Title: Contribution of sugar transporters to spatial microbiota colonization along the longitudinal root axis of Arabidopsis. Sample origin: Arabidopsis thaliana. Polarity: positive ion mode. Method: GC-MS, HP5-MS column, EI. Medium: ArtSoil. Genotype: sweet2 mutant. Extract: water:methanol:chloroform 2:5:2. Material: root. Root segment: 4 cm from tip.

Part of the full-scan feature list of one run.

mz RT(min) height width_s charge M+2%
82.0 21.11 2.7e3 2 - -
139.1 21.11 2.5e3 2 - -
112.0 21.11 2.4e3 2 - -
132.0 21.11 2.4e3 2 - -
123.1 21.11 2.1e3 2 - -
130.0 21.11 1.3e3 2 - -
170.0 21.11 1.2e3 2 - -
88.9 21.11 1.2e3 15 - -
138.1 21.11 1.1e3 2 - -
201.1 21.12 7.7e3 2 1 -
111.1 21.12 4.6e3 2 - -
357.3 21.12 4.6e3 1 1 12
97.1 21.12 4.5e3 2 - -
247.1 21.12 4.4e3 2 1 -
129.0 21.12 4.3e3 2 - -
145.1 21.12 3.9e3 2 - -
95.1 21.12 3.5e3 2 - -
98.0 21.12 2.9e3 2 - -
159.0 21.12 2.8e3 2 1 -
157.0 21.12 2.6e3 2 - -
156.0 21.12 2.5e3 2 - -
143.0 21.12 2.4e3 2 - -
215.1 21.12 2.3e3 2 1 -
99.1 21.12 2.2e3 2 - -
84.1 21.12 2.2e3 2 - -
109.0 21.12 2.0e3 2 - -
246.1 21.12 2.0e3 2 - -
229.1 21.12 1.9e3 2 - -
172.0 21.12 1.6e3 2 - -
173.0 21.12 1.4e3 2 - -
185.1 21.12 1.4e3 1 - -
231.0 21.12 1.2e3 2 - -
266.1 21.12 1.2e3 2 - -
497.4 21.12 1.1e3 1 - -
110.0 21.12 1.1e3 2 - -
341.2 21.12 5.9e3 2 1 -
325.1 21.12 1.9e3 2 - -
340.2 21.12 1.5e3 1 - -
154.0 21.12 1.4e3 2 - -
137.0 21.12 1.3e3 2 - -
